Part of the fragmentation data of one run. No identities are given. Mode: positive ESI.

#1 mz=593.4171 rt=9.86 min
Ion m/z	rel_int
593.4160	100
591.5032	7
591.4465	17
591.4038	26
590.4485	12
579.4358	3
553.4520	3
530.3831	5
461.3503	3
367.2152	7
341.2954	4
341.2002	21
340.1832	3
339.2901	5
339.1849	18
338.1699	6
337.1667	26
335.2451	3
335.1455	4
325.2039	7
310.3023	6
307.2126	7
251.1109	3
195.0831	3
167.0484	3
159.0930	5
105.0383	3
95.0550	5

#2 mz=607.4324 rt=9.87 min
Ion m/z	rel_int
607.4332	100
605.4584	19
604.4611	16
590.4406	3
356.1957	2
355.2110	3
355.1781	6
353.1961	3
353.1653	4
352.3866	3
351.1883	2
340.1794	3
339.1851	8
338.1743	30
337.1660	53
321.1660	3
310.2996	2
309.2036	4
296.3221	2
292.1843	2
291.1831	2
263.1113	2
186.0438	2
181.0610	2
175.0908	3
121.0725	2
119.0583	2
99.0126	3

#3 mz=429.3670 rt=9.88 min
Ion m/z	rel_int
429.3678	15
427.2961	8
275.1856	3
247.1542	5
233.1348	6
219.1206	7
205.1033	11
203.1261	4
202.1138	3
201.1085	5
193.1007	4
191.0860	23
179.0850	4
177.0695	20
175.0914	5
167.0464	3
166.0721	14
165.0670	100
163.0883	19
149.0720	15
139.0482	3
137.0684	6
137.0344	4
135.0532	6
123.0907	3
109.0745	3
107.0549	5
95.0525	5

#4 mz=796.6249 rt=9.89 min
Ion m/z	rel_int
796.6214	9
185.0554	7
184.0521	100
104.0760	5

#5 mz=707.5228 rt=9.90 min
Ion m/z	rel_int
707.5219	100
705.5071	37
705.4167	1
704.5591	3
704.5112	2
663.4617	2
633.4498	2
605.4553	2
452.2807	9
451.2787	21
450.2628	2
449.2613	8
377.1945	3
279.0717	1

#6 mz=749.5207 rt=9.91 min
Ion m/z	rel_int
749.5212	100
747.5948	7
747.5402	6
746.5946	13
746.5278	2
689.5164	2
688.5258	4
582.4610	1
579.4398	1
576.3815	1
498.3085	6
497.3049	15
494.2730	2
493.2717	6
491.3509	1
490.3464	3
475.3227	2
428.3674	1
361.2679	3
337.1628	1
313.2641	1
196.0750	4
185.0545	5
184.0519	25
161.1094	1
156.0792	1
137.0320	1
109.0713	1

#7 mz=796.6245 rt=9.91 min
Ion m/z	rel_int
796.6189	6
185.0548	7
184.0524	100
104.0762	5

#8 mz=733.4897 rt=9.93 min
Ion m/z	rel_int
733.4890	100
731.5263	20
730.5288	19
674.4709	5
673.4643	11
621.3600	4
618.3953	2
612.5332	2
561.3381	7
449.2087	3
432.3194	2
383.3629	5
376.2926	2
361.2654	7
353.1483	2
349.1878	3
321.3028	4
297.0844	11
280.0758	4
279.0731	15
261.0624	3
251.0757	3
239.0732	2
235.0783	2
233.0633	3
207.0830	3
184.0526	5
121.0719	3

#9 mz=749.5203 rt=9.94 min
Ion m/z	rel_int
749.5201	100
747.5914	2
747.5409	1
746.5891	3
746.5342	1
688.5051	1
581.4563	1
499.3079	1
498.3076	4
497.3065	15
494.2767	2
493.2730	6
475.3247	1
383.3595	1
361.2637	1
314.2711	1
313.2622	2
239.2206	1
196.0730	1
185.0560	1
184.0523	7
147.0933	1

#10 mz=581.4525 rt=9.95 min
Ion m/z	rel_int
581.4511	75
579.4351	33
579.3376	4
578.5869	5
578.4272	26
327.2177	8
326.2069	24
325.2031	100
323.1871	10
105.0391	3

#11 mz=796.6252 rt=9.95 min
Ion m/z	rel_int
796.6244	8
185.0547	5
184.0522	100
104.0761	5

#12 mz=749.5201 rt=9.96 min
Ion m/z	rel_int
749.5197	100
747.5263	1
746.5970	1
499.3141	1
498.3081	5
497.3050	17
494.2760	2
493.2733	8
475.3200	1
314.2663	1
313.2611	2
309.2310	1
239.2201	1
185.0214	1
184.0527	2
127.0117	1

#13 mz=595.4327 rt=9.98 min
Ion m/z	rel_int
595.4323	100
593.4166	8
592.6697	1
592.4770	1
578.4217	1
577.4220	2
497.3616	1
355.1778	1
343.2135	3
341.1994	4
340.1868	4
339.1834	19
337.1650	1
325.2045	1
321.1732	1
317.1988	3
299.1866	1
283.1544	1
271.1922	1
197.1126	1
193.0640	1
175.0875	1
163.0872	1
159.0931	1
157.0777	1
151.0878	1
145.0748	1
133.0746	1

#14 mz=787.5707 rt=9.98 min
Ion m/z	rel_int
785.6130	7
785.5541	6
562.4569	3
561.4421	3
548.4753	5
547.4697	13
314.2651	20
313.2621	100
310.2310	6
309.2318	23
235.1908	4
217.1763	4
184.0513	13

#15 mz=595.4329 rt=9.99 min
Ion m/z	rel_int
595.4328	100
593.4193	3
592.4095	1
577.4216	2
343.2186	1
341.1972	1
340.1867	2
339.1833	10
335.2455	1
325.2009	1
321.1718	1
317.1996	1
283.1530	1
161.0718	1

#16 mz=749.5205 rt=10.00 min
Ion m/z	rel_int
749.5209	100
747.5919	5
747.5399	6
746.5986	5
746.5463	3
745.5881	1
691.5131	1
689.5093	1
581.4576	2
498.3118	4
497.3076	15
494.2763	3
493.2758	6
392.2849	1
383.3555	1
362.2641	1
361.2636	3
355.1798	1
337.1575	1
327.2117	1
313.2606	3
239.2198	2
186.0544	1
185.0547	4
184.0517	19
149.1052	1
135.0904	1
123.0881	1

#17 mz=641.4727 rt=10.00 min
Ion m/z	rel_int
641.4750	100
639.4590	26
638.5399	2
638.4400	3
623.4348	2
593.4130	3
583.4645	2
582.4562	4
581.4533	10
579.4384	3
521.5090	3
520.5070	29
518.4899	7
503.4963	4
502.4945	28
500.4798	7
385.2268	9
383.2104	6
369.1942	7
355.1785	10
339.1844	7
323.1872	2
317.1999	9
299.1907	3
280.2492	8
264.2543	18
262.2406	3
189.1065	3

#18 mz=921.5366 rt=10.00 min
Ion m/z	rel_int
921.5340	11
919.5866	4
905.5312	5
904.5255	6
903.5242	11
646.2384	6
645.2332	15
644.2348	20
643.2311	40
642.2245	11
628.2233	12
627.2198	36
626.2239	42
625.2220	100
596.4343	6
595.4307	13
593.1935	6
583.2077	5
565.2020	5

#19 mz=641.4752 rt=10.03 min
Ion m/z	rel_int
641.4758	100
639.4601	24
638.5330	3
638.4532	3
583.4666	1
582.4575	5
581.4537	12
580.4412	1
579.4331	3
521.5073	2
520.5063	19
519.4956	1
518.4908	4
503.4971	3
502.4948	17
500.4790	4
386.2315	2
385.2289	4
383.2120	4
357.1878	2
356.1836	8
355.1790	42
339.1830	2
323.1832	2
280.2507	6
264.2537	13
262.2373	3
253.0515	1

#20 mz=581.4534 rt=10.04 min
Ion m/z	rel_int
581.4523	100
579.5907	3
579.4384	25
579.3304	2
578.6642	2
578.5831	4
578.4277	2
521.3044	1
327.2165	5
327.1782	2
326.2073	12
325.2036	42
324.1886	4
323.1873	15
282.2657	2
237.0969	3
177.0673	2
135.0891	1
123.0869	1
119.0601	2
95.0535	2

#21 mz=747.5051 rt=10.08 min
Ion m/z	rel_int
747.5029	82
745.5496	16
744.5417	32
744.0512	3
689.5014	3
688.4993	5
687.4803	11
684.5169	6
635.3750	4
632.4154	3
576.3560	3
575.3528	5
428.3658	3
269.0870	13
252.0806	5
251.0750	28
233.0629	4
205.0655	5
185.0557	8
184.0518	100
124.9719	3

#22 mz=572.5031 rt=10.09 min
Ion m/z	rel_int
570.5001	38
570.4508	36
569.4478	100
511.4073	34
321.1686	23
315.1761	37
299.1897	30
275.2213	29
274.2370	31
237.0904	30
197.1140	29
187.1288	28
183.0961	29
173.1091	50
159.0936	55
149.0720	33
147.0903	26
135.0895	31
133.0726	44
131.0592	25
123.0148	24
121.0710	37
121.0348	25
119.0567	33
111.0498	27
109.0733	22
107.0534	31
95.0544	35

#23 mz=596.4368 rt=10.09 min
Ion m/z	rel_int
596.4356	100
594.5406	13
594.4219	24
593.4189	38
579.4376	6
577.4205	6
565.4171	5
551.4039	12
531.4304	7
355.1850	5
343.2166	18
341.2001	8
340.1860	7
339.1824	37
338.1713	12
337.1682	30
325.2023	9
318.2037	5
317.2004	12
310.2985	6
299.1939	6
189.1077	6
171.0950	4
161.0727	5
157.0747	4
127.0486	4
123.0508	8
123.0137	4

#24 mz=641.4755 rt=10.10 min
Ion m/z	rel_int
641.4749	100
639.5396	3
639.4590	20
638.5338	5
638.4568	4
582.4518	2
581.4450	4
579.4365	5
535.4445	4
521.5090	3
520.5042	24
518.4902	7
503.4938	3
502.4957	22
500.4760	6
387.2423	2
386.2337	5
385.2290	29
383.2104	3
357.2316	7
355.1803	7
341.2326	3
325.2007	2
280.2484	7
264.2548	17
262.2409	3
135.0894	3
121.0718	3

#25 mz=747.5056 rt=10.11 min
Ion m/z	rel_int
747.5044	100
745.5453	22
744.5418	44
688.4871	6
687.4834	14
685.5222	4
684.5192	6
635.3783	3
575.3556	6
572.3907	3
515.3333	2
308.1382	3
270.0917	3
269.0883	27
252.0803	3
251.0755	18
233.0640	6
205.0671	3
187.0540	3
185.0549	5
184.0523	79

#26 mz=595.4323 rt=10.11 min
Ion m/z	rel_int
595.4326	100
593.6891	4
593.4150	33
593.3062	3
592.6810	4
592.4490	6
577.4189	3
551.4144	3
531.4371	4
367.2158	3
355.1760	6
343.2135	5
341.1987	9
340.1861	6
339.1809	21
338.1687	3
337.1661	22
317.1974	14
310.2948	3
309.1734	3
299.1869	4
293.1776	4
281.1800	3
189.1058	3
181.0624	3
175.0882	4
135.0893	5
123.0134	4

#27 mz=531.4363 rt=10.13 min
Ion m/z	rel_int
531.4356	100
529.4205	26
529.3698	2
528.4132	1
513.3495	1
407.3026	1
403.3148	1
389.2942	1
307.1829	1
195.0762	1
123.0128	1

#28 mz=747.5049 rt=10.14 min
Ion m/z	rel_int
747.5043	100
745.5417	27
744.5417	50
744.0473	2
689.4936	3
688.4844	8
687.4834	18
685.5278	3
684.5204	5
635.3771	4
632.4197	4
575.3528	4
572.3911	5
515.3262	2
428.3685	3
308.1379	4
270.0909	4
269.0882	25
262.1299	3
252.0761	3
251.0764	29
234.0712	2
233.0651	8
223.0800	4
205.0665	5
187.0551	2
185.0556	4
184.0523	65

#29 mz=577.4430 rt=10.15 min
Ion m/z	rel_int
577.4428	100
575.4562	3
575.4164	3
574.4509	1
536.3990	1
535.3921	2
325.2036	4
323.1868	2
296.1792	2
295.1755	13
238.1328	1
237.1315	1
195.0764	1
121.0720	1
107.0553	1

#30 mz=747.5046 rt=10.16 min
Ion m/z	rel_int
747.5048	90
745.5444	62
744.5420	85
744.0569	3
687.4821	10
685.5140	5
684.5191	11
635.3773	4
632.4136	7
578.5115	4
576.4952	4
575.3585	5
572.3981	6
428.3679	6
308.1370	7
290.1235	3
269.0871	15
262.1285	3
252.0806	4
251.0759	53
233.0643	3
205.0659	5
185.0567	7
184.0519	100
124.9722	3

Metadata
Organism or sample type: Sarcophyton glaucum
Acquired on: maXis
Preparation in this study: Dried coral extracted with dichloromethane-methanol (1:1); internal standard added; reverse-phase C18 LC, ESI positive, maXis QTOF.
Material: soft coral tissue, dried
Genotype: clade D
Extract: dichloromethane-methanol (1:1)
Latitude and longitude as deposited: 7.54 N, 134.47 E
Method: C18 reverse phase, ESI positive, maXis
Project: Sarcophyton coral samples from Palau
